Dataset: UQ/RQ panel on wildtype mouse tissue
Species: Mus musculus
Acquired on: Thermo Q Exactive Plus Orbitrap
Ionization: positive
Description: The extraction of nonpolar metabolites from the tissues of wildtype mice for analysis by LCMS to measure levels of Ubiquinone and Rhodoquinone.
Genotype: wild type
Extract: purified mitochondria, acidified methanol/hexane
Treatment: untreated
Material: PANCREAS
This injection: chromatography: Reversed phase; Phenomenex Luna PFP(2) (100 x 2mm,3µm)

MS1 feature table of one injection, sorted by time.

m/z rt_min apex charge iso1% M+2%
865.644 2.86 3.6e4 - - -
738.537 2.86 3.5e4 - - -
821.535 2.86 2.8e4 - - -
872.551 2.86 2.8e4 - - -
708.500 2.86 2.6e4 - - -
678.472 2.86 2.2e4 - - -
618.431 2.86 2.2e4 - - -
949.745 2.86 6.9e4 - - -
827.571 2.86 6.9e4 - - -
600.499 2.86 2.7e4 - - -
709.511 2.86 2.6e4 - - -
872.562 2.86 2.5e4 - - -
722.489 2.87 3.8e4 - - -
773.591 2.87 3.8e4 - - -
731.585 2.87 3.3e4 - - -
867.661 2.87 2.8e4 - - -
924.729 2.87 6.7e4 - - -
903.564 2.87 4.1e4 - - -
700.527 2.87 3.2e4 - - -
908.734 2.87 2.1e4 - - -
834.239 2.87 2.1e4 - - -
824.561 2.87 5.1e4 - - -
608.490 2.87 3.7e4 - - -
780.850 2.87 3.7e4 - - -
862.531 2.87 2.8e4 - - -
741.531 2.87 4.8e4 - - -
894.692 2.87 2.3e4 - - -
799.537 2.87 6.9e4 - - -
631.496 2.87 6.5e4 - - -
649.519 2.87 5.6e4 - - -
874.502 2.87 2.4e4 - - -
848.538 2.88 6.5e4 - - -
820.511 2.88 5.3e4 - - -
860.609 2.88 3.3e4 - - -
974.750 2.88 2.6e4 1 89 -
897.708 2.88 5.1e4 - - -
860.601 2.88 3.7e4 - - -
886.752 2.88 3.2e4 - - -
866.676 2.88 5.6e4 - - -
680.481 2.88 3.9e4 - - -
950.747 2.88 3.6e4 - - -
749.523 2.88 2.9e4 - - -
650.513 2.88 5.7e4 - - -
723.499 2.88 3.3e4 - - -
882.602 2.88 2.2e4 - - -
898.718 2.89 3.2e4 - - -
932.515 2.89 2.6e4 - - -
925.724 2.89 2.4e4 - - -
801.552 2.89 5.3e4 - - -
874.532 2.89 3.0e4 - - -
698.493 2.89 2.7e4 - - -
870.528 2.89 2.6e4 1 70 -
907.598 2.89 5.2e4 - - -
773.603 2.89 4.1e4 - - -
842.524 2.89 3.2e4 - - -
708.496 2.89 2.5e4 - - -
697.473 2.89 2.2e4 - - -
854.584 2.89 5.6e4 1 39 -
852.547 2.89 5.0e4 - - -
843.660 2.89 4.0e4 - - -
722.498 2.89 3.2e4 - - -
944.485 2.89 2.4e4 - - -
884.533 2.90 2.7e4 - - -
679.503 2.90 2.2e4 - - -
820.532 2.90 5.1e4 1 62 -
862.518 2.90 3.1e4 - - -
868.538 2.90 2.2e4 - - -
864.636 2.90 5.8e4 - - -
824.570 2.90 4.7e4 - - -
849.539 2.90 3.0e4 - - -
659.460 2.90 3.2e4 - - -
872.554 2.91 2.8e4 - - -
738.534 2.91 2.6e4 - - -
723.494 2.91 2.4e4 - - -
875.509 2.91 2.2e4 - - -
882.601 2.91 2.2e4 - - -
881.586 2.91 2.4e4 - - -
912.554 2.91 3.6e4 - - -
892.682 2.91 2.6e4 - - -
850.535 2.92 2.5e4 - - -
853.547 2.92 2.4e4 - - -
731.582 2.92 3.2e4 - - -
741.525 2.93 3.0e4 - - -
821.535 2.93 2.5e4 - - -
879.571 2.93 2.1e4 - - -
953.773 2.93 2.4e4 - - -
933.529 2.93 2.2e4 - - -
765.603 2.93 2.7e4 - - -
875.507 2.93 2.4e4 - - -
824.613 2.93 2.3e4 - - -
738.541 2.93 2.2e4 - - -
820.589 2.94 3.7e4 - - -
916.524 2.94 2.3e4 - - -
874.500 2.94 3.2e4 - - -
864.528 2.94 2.4e4 - - -
731.590 2.95 3.5e4 - - -
820.572 2.95 3.2e4 - - -
846.620 2.95 3.0e4 - - -
884.545 2.95 2.7e4 - - -
864.543 2.95 3.3e4 - - -
865.578 2.96 2.8e4 - - -
907.616 2.96 7.1e4 - - -
744.277 2.96 2.6e4 - - -
932.490 2.96 2.2e4 - - -
822.542 2.97 2.3e4 - - -
881.510 2.97 2.9e4 - - -
874.478 2.98 3.7e4 - - -
930.621 2.98 2.3e4 - - -
832.244 2.98 3.6e4 - - -
912.570 2.98 3.3e4 - - -
932.516 2.98 2.6e4 - - -
842.546 2.99 3.2e4 - - -
862.536 2.99 3.6e4 - - -
882.627 2.99 3.4e4 - - -
842.670 2.99 2.3e4 - - -
874.507 2.99 2.9e4 - - -
890.593 2.99 5.2e4 - - -
844.478 3.00 2.3e4 1 71 -
744.333 3.00 2.2e4 - - -
834.597 3.00 5.3e4 - - -
865.572 3.00 3.0e4 - - -
854.571 3.00 2.5e4 - - -
822.600 3.00 2.2e4 - - -
864.553 3.02 3.4e4 - - -
881.596 3.05 2.9e4 - - -
882.603 3.08 3.0e4 - - -
928.604 3.11 3.2e4 - - -
842.556 3.12 3.4e4 - - -
881.617 3.12 2.7e4 - - -
930.619 3.12 2.4e4 - - -
957.528 3.13 3.2e4 1 56 -
748.526 3.13 2.4e4 - - -
815.712 3.14 4.0e4 - - -
820.598 3.16 2.9e4 - - -
881.596 3.16 2.7e4 - - -
930.630 3.16 2.3e4 - - -
856.590 3.19 2.3e4 - - -
828.525 3.21 5.1e4 1 49 -
832.592 3.21 3.7e4 - - -
803.527 3.21 3.0e4 - - -
852.512 3.22 2.2e4 - - -
815.711 3.23 3.9e4 - - -
926.523 3.24 4.3e4 - - -
854.574 3.24 2.8e4 - - -
875.509 3.24 2.1e4 - - -
862.553 3.25 3.7e4 - - -
842.543 3.26 2.7e4 - - -
854.588 3.27 2.2e4 - - -
687.198 3.31 2.4e4 - - -
927.525 3.31 2.2e4 - - -
828.515 3.32 4.2e4 - - -
764.525 3.32 2.3e4 - - -
874.491 3.33 3.6e4 - - -
731.589 3.35 2.8e4 - - -
932.523 3.36 2.1e4 - - -
656.569 3.37 2.2e4 - - -
861.536 3.38 3.7e4 - - -
884.539 3.39 3.1e4 - - -
874.484 3.42 3.7e4 - - -
832.607 3.44 2.8e4 - - -
881.597 3.46 2.7e4 - - -
731.576 3.47 2.9e4 - - -
833.247 3.48 3.0e4 - - -
829.529 3.56 2.2e4 - - -
931.515 3.58 3.0e4 - - -
815.711 3.59 4.0e4 - - -
926.524 3.59 3.7e4 - - -
760.219 3.60 4.6e4 - - -
731.578 3.61 2.8e4 - - -
874.496 3.63 3.0e4 - - -
822.599 3.64 2.2e4 - - -
758.225 3.67 6.0e4 - - -
835.603 3.67 2.8e4 - - -
881.512 3.70 2.1e4 - - -
834.252 3.74 2.4e4 - - -
926.538 3.76 2.5e4 - - -
844.618 3.78 3.0e4 - - -
835.629 3.79 3.1e4 - - -
881.596 3.79 2.5e4 - - -
759.216 3.81 4.7e4 - - -
601.520 3.81 4.6e4 - - -
930.623 3.81 2.3e4 - - -
854.585 3.82 3.3e4 - - -
860.522 3.83 6.7e4 - - -
865.583 3.83 3.8e4 - - -
842.543 3.83 3.6e4 - - -
928.581 3.83 3.3e4 - - -
862.543 3.84 4.0e4 - - -
903.585 3.85 6.0e4 - - -
886.550 3.85 5.2e4 - - -
877.563 3.85 4.7e4 - - -
891.589 3.85 2.5e4 - - -
900.557 3.85 2.4e4 - - -
655.566 3.86 5.1e4 1 52 -
846.622 3.86 4.5e4 - - -
631.555 3.88 4.0e4 - - -
626.522 3.89 7.0e4 - - -
693.454 3.89 2.7e4 - - -
799.557 3.91 3.5e4 - - -
705.560 3.91 3.4e4 - - -
